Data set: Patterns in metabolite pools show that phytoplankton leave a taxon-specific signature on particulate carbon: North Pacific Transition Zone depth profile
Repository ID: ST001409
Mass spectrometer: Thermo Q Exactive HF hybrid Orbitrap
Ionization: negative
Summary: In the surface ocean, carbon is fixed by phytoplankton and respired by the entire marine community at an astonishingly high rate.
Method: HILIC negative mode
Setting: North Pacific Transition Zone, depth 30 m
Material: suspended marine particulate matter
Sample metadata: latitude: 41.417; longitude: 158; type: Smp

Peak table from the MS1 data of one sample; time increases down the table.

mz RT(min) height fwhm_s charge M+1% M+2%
247.981 10.94 2.7e4 17 - - -
166.835 10.94 2.6e4 6 - - -
72.953 10.94 2.0e4 17 - - -
608.992 10.94 1.8e4 7 - - -
693.337 10.96 2.1e5 13 - - -
437.487 10.96 2.0e5 17 - - -
551.995 10.96 1.3e5 12 - - -
784.339 10.96 8.9e4 12 - - -
677.666 10.96 8.7e4 13 - - -
554.657 10.96 8.2e4 11 - - -
675.669 10.96 7.1e4 9 - - -
333.478 10.96 6.8e4 15 - - -
587.330 10.96 6.6e4 11 - - -
479.326 10.96 6.5e4 9 - - -
588.662 10.96 6.4e4 10 - - -
514.662 10.96 6.3e4 13 - - -
604.997 10.96 5.5e4 11 - - -
695.002 10.96 5.3e4 12 - - -
728.673 10.96 5.2e4 8 - - -
606.330 10.96 5.1e4 13 - - -
731.335 10.96 5.1e4 13 - - -
768.668 10.96 4.2e4 11 - - -
328.983 10.96 4.2e4 10 - - -
696.999 10.96 3.9e4 14 - - -
589.993 10.96 3.8e4 9 - - -
656.671 10.96 3.8e4 11 - - -
411.319 10.96 3.6e4 7 - - -
516.327 10.96 3.0e4 9 - - -
478.662 10.96 3.0e4 9 - - -
494.485 10.96 3.0e4 15 - - -
501.322 10.96 2.9e4 4 - - -
392.985 10.96 2.7e4 9 - - -
833.349 10.96 2.5e4 9 - - -
731.503 10.96 2.4e4 7 - - -
872.011 10.96 2.0e4 9 - - -
783.340 10.96 1.9e4 9 - - -
838.008 10.97 2.8e5 16 1 38 54
696.666 10.97 2.1e5 11 - - -
836.676 10.97 1.5e5 14 - - -
697.331 10.97 1.4e5 11 - - -
658.668 10.97 1.0e5 13 - - -
765.340 10.97 9.4e4 13 1 22 -
678.998 10.97 9.0e4 11 - - -
697.997 10.97 8.6e4 13 - - -
641.666 10.97 8.5e4 13 - - -
766.005 10.97 8.3e4 12 - - -
802.672 10.97 8.1e4 13 - - -
692.006 10.97 7.6e4 10 - - -
642.997 10.97 6.5e4 11 - - -
661.331 10.97 6.5e4 11 - - -
605.664 10.97 6.4e4 11 - - -
836.509 10.97 6.3e4 13 - - -
678.332 10.97 6.2e4 14 - - -
729.338 10.97 5.6e4 13 - - -
768.003 10.97 5.5e4 12 - - -
657.336 10.97 5.4e4 15 - - -
639.669 10.97 5.1e4 13 - - -
604.332 10.97 4.5e4 10 - - -
549.998 10.97 4.1e4 13 - - -
662.662 10.97 3.6e4 11 - - -
199.020 10.97 3.2e4 10 - - -
732.666 10.97 3.1e4 13 - - -
502.986 10.97 2.8e4 9 - - -
701.505 10.97 2.6e4 6 - - -
763.342 10.97 2.4e4 4 - - -
760.500 10.97 2.1e4 6 - - -
327.486 10.99 4.1e5 20 - - -
91.966 10.99 3.9e5 20 - - -
463.989 10.99 3.2e5 20 - - -
94.924 10.99 2.1e5 5 - - -
838.674 10.99 1.9e5 13 - - -
837.342 10.99 1.6e5 14 - - -
163.043 10.99 1.5e5 11 - - -
146.966 10.99 1.4e5 24 - - -
492.488 10.99 1.1e5 18 - - -
766.671 10.99 9.9e4 11 - - -
834.014 10.99 7.3e4 13 - - -
304.978 10.99 6.1e4 19 - - -
641.000 10.99 6.1e4 13 - - -
786.335 10.99 5.9e4 13 - - -
464.322 10.99 5.0e4 9 - - -
787.001 10.99 4.8e4 14 - - -
386.481 10.99 4.5e4 15 - - -
499.325 10.99 4.5e4 11 - - -
835.511 10.99 3.6e4 9 - - -
357.482 10.99 3.4e4 16 - - -
874.009 10.99 2.7e4 11 - - -
750.333 10.99 2.3e4 7 - - -
489.492 11.00 2.6e5 19 - - -
436.489 11.00 2.2e5 19 - - -
435.490 11.00 2.1e5 19 - - -
783.673 11.00 9.5e4 8 3 86 -
277.478 11.00 6.3e4 18 - - -
493.486 11.00 5.9e4 19 - - -
800.675 11.00 5.3e4 14 - - -
842.001 11.00 5.1e4 8 - - -
643.663 11.00 5.0e4 15 - - -
498.659 11.00 5.0e4 11 - - -
586.664 11.00 4.6e4 13 - - -
704.501 11.00 4.0e4 16 - - -
821.005 11.00 3.4e4 10 - - -
462.491 11.00 3.2e4 13 - - -
749.670 11.00 2.8e4 9 - - -
70.934 11.00 2.5e4 20 - - -
624.663 11.00 2.5e4 14 - - -
331.481 11.02 4.1e5 20 - - -
517.991 11.02 2.9e5 19 - - -
358.981 11.02 2.9e5 21 - - -
490.491 11.02 2.3e5 20 - - -
836.011 11.02 2.3e5 16 1 73 -
110.916 11.02 1.8e5 25 - - -
677.001 11.02 1.2e5 15 - - -
568.997 11.02 1.1e5 17 - - -
326.488 11.02 9.1e4 18 - - -
835.012 11.02 8.2e4 17 - - -
439.484 11.02 7.9e4 15 - - -
782.009 11.02 5.8e4 8 - - -
702.504 11.02 5.1e4 10 - - -
330.981 11.02 4.7e4 17 - - -
521.985 11.02 4.3e4 5 - - -
540.498 11.02 4.1e4 16 - - -
729.006 11.02 3.8e4 17 - - -
821.670 11.02 3.5e4 11 - - -
194.976 11.02 3.3e4 24 - - -
679.996 11.02 2.8e4 6 - - -
747.671 11.02 2.7e4 10 - - -
72.930 11.02 2.0e4 14 - - -
235.947 11.02 1.9e4 7 - - -
409.487 11.02 1.9e4 7 - - -
597.496 11.04 2.2e5 6 - - -
622.999 11.04 2.1e5 7 - - -
80.974 11.04 2.0e5 6 - - -
596.497 11.04 2.0e5 8 - - -
595.499 11.04 1.6e5 21 - - -
513.997 11.04 1.5e5 22 - - -
352.990 11.04 1.3e5 27 - - -
544.493 11.04 1.0e5 20 - - -
413.981 11.04 8.4e4 22 - - -
180.946 11.04 7.6e4 30 - - -
541.496 11.04 7.6e4 4 - - -
786.003 11.04 6.7e4 16 - - -
676.002 11.04 6.2e4 7 - - -
841.003 11.04 5.6e4 16 3 80 -
756.507 11.04 5.5e4 7 - - -
468.981 11.04 5.4e4 30 - - -
757.504 11.04 5.1e4 6 - - -
233.950 11.04 4.8e4 25 - - -
572.991 11.04 4.7e4 20 - - -
705.500 11.04 4.1e4 16 - - -
649.499 11.04 4.0e4 5 - - -
141.972 11.04 3.6e4 24 - - -
759.501 11.04 3.4e4 5 - - -
464.487 11.04 2.8e4 14 - - -
754.508 11.04 2.3e4 7 - - -
96.723 11.07 3.7e4 4 - - -
301.141 11.09 4.6e5 4 - - -
168.035 11.09 2.5e5 5 - - -
126.903 11.09 2.5e5 5 - - -
148.863 11.09 1.8e5 14 - - -
128.900 11.09 1.8e5 9 - - -
196.065 11.09 1.7e5 15 - - -
130.888 11.09 1.1e5 13 - - -
279.076 11.09 9.2e4 6 - - -
149.071 11.09 6.6e4 8 - - -
283.131 11.09 5.8e4 4 - - -
108.901 11.09 4.5e4 3 - - -
154.027 11.09 3.3e4 5 - - -
191.019 11.10 6.4e5 5 - - -
129.018 11.10 6.0e5 6 - - -
208.934 11.10 3.3e5 5 - - -
248.055 11.10 3.1e5 8 - - -
170.996 11.10 2.5e5 30 - - -
232.094 11.10 2.2e5 6 - - -
118.903 11.10 1.8e5 8 - - -
245.044 11.10 1.8e5 6 - - -
160.841 11.10 1.5e5 6 - - -
162.842 11.10 1.4e5 4 - - -
175.072 11.10 1.1e5 6 - - -
82.953 11.12 5.8e5 6 - - -
181.966 11.12 3.3e5 6 - - -
163.024 11.12 2.9e5 8 - - -
273.121 11.12 2.6e5 8 - - -
211.082 11.12 2.4e5 6 - - -
84.950 11.12 2.2e5 5 - - -
60.981 11.12 2.2e5 11 - - -
138.859 11.12 1.9e5 23 - - -
191.067 11.12 1.2e5 20 - - -
183.963 11.12 1.2e5 19 - - -
259.014 11.12 1.0e5 6 - - -
135.894 11.12 9.9e4 28 - - -
155.001 11.12 9.7e4 5 - - -
160.896 11.12 8.1e4 10 - - -
417.181 11.12 4.6e4 4 - - -
61.001 11.13 4.6e5 11 - - -
197.808 11.13 4.0e5 13 - - -
98.948 11.13 3.7e5 10 - - -
60.870 11.13 3.0e5 5 - - -
195.811 11.13 2.3e5 17 - - -
162.839 11.13 1.2e5 6 - - -
100.945 11.13 1.0e5 11 - - -
